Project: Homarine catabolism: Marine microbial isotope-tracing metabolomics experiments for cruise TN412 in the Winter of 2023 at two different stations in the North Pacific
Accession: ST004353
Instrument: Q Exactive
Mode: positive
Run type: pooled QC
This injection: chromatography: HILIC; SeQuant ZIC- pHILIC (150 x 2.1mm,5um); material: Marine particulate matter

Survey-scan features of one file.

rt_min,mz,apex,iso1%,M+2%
11.28,416.557,5.9e4,-,-
11.28,654.072,5.8e4,-,-
11.28,873.574,5.2e4,-,-
11.28,716.563,5.0e4,-,-
11.28,230.047,4.5e4,-,-
11.28,368.546,4.2e4,-,-
11.28,523.562,3.5e4,-,-
11.28,507.045,3.3e4,-,-
11.30,662.061,2.1e5,-,-
11.30,603.066,1.9e5,-,-
11.30,365.550,1.2e5,-,-
11.30,471.557,1.2e5,-,-
11.30,472.556,9.5e4,-,-
11.30,553.558,8.0e4,-,-
11.30,97.089,7.8e4,-,-
11.30,88.064,6.8e4,-,-
11.30,363.554,6.6e4,-,-
11.30,470.558,6.3e4,-,-
11.30,232.044,6.0e4,-,-
11.30,191.074,5.4e4,-,-
11.30,526.557,5.1e4,-,-
11.30,738.570,4.6e4,-,-
11.30,524.561,4.5e4,-,-
11.30,577.564,4.5e4,-,-
11.30,73.035,4.0e4,-,-
11.30,390.055,3.3e4,-,-
11.30,872.577,3.1e4,-,-
11.32,337.051,1.1e5,-,-
11.32,739.569,5.4e4,-,-
11.32,722.052,4.5e4,-,-
11.32,475.551,2.8e4,-,-
11.32,817.077,2.4e4,-,-
11.32,559.050,2.3e4,-,-
11.33,82.066,3.6e4,-,-
11.33,234.134,2.8e4,-,-
11.35,348.149,2.4e4,-,-
11.35,173.092,2.3e4,-,-
11.36,161.092,7.8e4,-,-
11.38,229.072,2.6e4,-,-
11.38,112.051,2.2e4,-,-
11.39,347.145,1.5e5,-,-
11.39,182.068,1.0e5,-,-
11.39,179.102,7.1e4,-,-
11.39,250.129,4.4e4,-,-
11.39,213.094,3.9e4,-,-
11.39,134.100,3.9e4,-,-
11.39,164.136,2.2e4,-,-
11.41,97.017,1.1e5,-,-
11.41,102.055,9.4e4,-,-
11.41,156.984,9.0e4,-,-
11.41,718.022,9.0e4,-,-
11.41,180.105,8.3e4,-,-
11.41,716.026,7.9e4,-,-
11.41,192.087,7.5e4,-,-
11.41,130.086,5.6e4,-,-
11.41,60.058,4.9e4,-,-
11.41,226.107,4.6e4,-,-
11.41,198.011,4.1e4,-,-
11.41,184.112,3.7e4,-,-
11.41,429.138,3.1e4,-,-
11.41,128.071,2.8e4,-,-
11.43,164.030,1.2e5,-,-
11.43,115.958,8.9e4,-,-
11.43,191.103,6.7e4,-,-
11.43,275.135,6.2e4,-,-
11.43,138.907,6.1e4,-,-
11.43,173.916,5.2e4,-,-
11.43,73.065,4.5e4,-,-
11.43,198.862,3.9e4,-,-
11.43,158.081,3.7e4,-,-
11.43,140.904,2.9e4,-,-
11.43,172.097,2.9e4,-,-
11.43,97.065,2.9e4,-,-
11.43,250.804,2.7e4,-,-
11.43,170.129,2.6e4,-,-
11.43,383.218,2.6e4,-,-
11.43,169.122,2.5e4,-,-
11.44,88.076,1.8e5,-,-
11.44,82.946,1.6e5,-,-
11.44,292.036,1.2e5,-,-
11.44,101.108,4.8e4,-,-
11.44,96.922,4.5e4,-,-
11.44,244.118,4.1e4,-,-
11.44,99.045,3.8e4,-,-
11.44,161.063,3.5e4,-,-
11.44,349.995,3.2e4,-,-
11.44,197.104,2.2e4,-,-
11.46,294.155,3.9e4,-,-
11.46,76.076,3.5e4,-,-
11.46,196.865,3.4e4,-,-
11.46,124.040,2.6e4,-,-
11.46,67.042,2.4e4,-,-
11.46,146.081,2.3e4,-,-
11.47,73.066,5.6e4,-,-
11.47,210.076,4.4e4,-,-
11.47,180.073,3.9e4,-,-
11.47,220.888,3.4e4,-,-
11.47,155.950,3.4e4,-,-
11.47,120.941,2.7e4,-,-
11.47,233.063,2.4e4,-,-
11.49,354.051,1.2e5,-,-
11.49,106.087,7.8e4,-,-
11.49,382.130,5.2e4,-,-
11.49,63.064,2.6e4,-,-
11.49,136.950,2.5e4,-,-
11.49,192.123,2.5e4,-,-
11.49,221.922,2.2e4,-,-
11.50,124.087,1.6e5,-,-
11.50,60.058,5.8e4,-,-
11.50,340.072,5.1e4,-,-
11.50,183.161,4.0e4,-,-
11.50,246.110,3.4e4,-,-
11.50,215.077,3.4e4,-,-
11.50,290.035,2.8e4,-,-
11.50,236.095,2.7e4,-,-
11.50,180.896,2.5e4,-,-
11.50,82.014,2.4e4,-,-
11.50,355.369,2.2e4,-,-
11.52,60.065,1.6e5,-,-
11.52,202.922,1.1e5,-,-
11.52,162.929,1.1e5,-,-
11.52,144.928,1.1e5,-,-
11.52,140.959,7.3e4,-,-
11.52,168.946,6.5e4,-,-
11.52,186.944,4.9e4,-,-
11.52,212.033,4.6e4,-,-
11.52,203.956,3.9e4,-,-
11.52,181.122,2.8e4,-,-
11.52,166.975,2.6e4,-,-
11.53,268.893,4.1e4,-,-
11.53,95.019,3.6e4,-,-
11.53,217.155,3.5e4,-,-
11.53,120.972,2.8e4,-,-
11.53,336.326,2.6e4,-,-
11.55,62.982,2.0e5,-,-
11.55,123.041,1.8e5,-,-
11.55,256.059,3.1e4,-,-
11.56,139.018,2.1e5,-,-
11.56,113.110,1.1e5,-,-
11.56,354.099,7.2e4,-,-
11.56,236.073,6.9e4,-,-
11.56,353.936,6.4e4,-,-
11.56,234.918,6.4e4,-,-
11.56,324.077,5.1e4,-,-
11.56,60.058,5.1e4,-,-
11.56,313.996,4.1e4,-,-
11.56,114.066,2.8e4,-,-
11.56,160.097,2.7e4,-,-
11.56,78.956,2.3e4,-,-
11.56,140.082,2.2e4,-,-
11.56,128.082,2.2e4,-,-
11.58,225.207,5.6e4,-,-
11.58,355.935,3.0e4,-,-
11.58,91.052,2.9e4,-,-
11.58,157.097,2.7e4,-,-
11.58,100.040,2.7e4,-,-
11.58,108.081,2.3e4,-,-
11.60,220.118,5.0e4,-,-
11.60,242.116,4.8e4,-,-
11.60,178.059,3.6e4,-,-
11.60,302.074,2.8e4,-,-
11.60,248.170,2.7e4,-,-
11.60,166.098,2.7e4,-,-
11.60,171.138,2.4e4,-,-
11.61,82.946,7.4e4,-,-
11.61,93.045,3.2e4,-,-
11.61,343.296,2.7e4,-,-
11.61,170.129,2.4e4,-,-
11.63,133.074,3.8e4,-,-
11.63,313.176,3.6e4,-,-
11.63,93.066,3.2e4,-,-
11.63,107.967,2.7e4,-,-
11.64,91.054,1.0e5,-,-
11.64,340.036,8.3e4,-,-
11.64,134.019,5.8e4,-,-
11.64,94.063,4.3e4,-,-
11.64,276.895,2.6e4,-,-
11.64,338.051,2.5e4,-,-
11.64,141.955,2.5e4,-,-
11.66,336.087,6.9e4,-,-
11.66,218.139,6.5e4,-,-
11.66,132.066,5.6e4,-,-
11.66,157.074,5.5e4,-,-
11.66,230.096,5.3e4,-,-
11.66,145.134,4.3e4,-,-
11.69,356.881,4.5e4,-,-
11.69,136.062,2.8e4,-,-
11.69,279.903,2.5e4,-,-
11.69,101.060,2.4e4,-,-
11.70,91.055,9.9e4,-,-
11.70,261.121,9.9e4,-,-
11.70,105.074,8.7e4,-,-
11.70,332.075,6.8e4,-,-
11.70,338.870,2.7e4,-,-
11.70,310.045,2.3e4,-,-
11.72,162.076,8.8e4,-,-
11.72,129.066,8.3e4,-,-
11.72,159.077,5.9e4,-,-
11.72,148.043,5.8e4,-,-
11.73,194.118,7.8e4,-,-
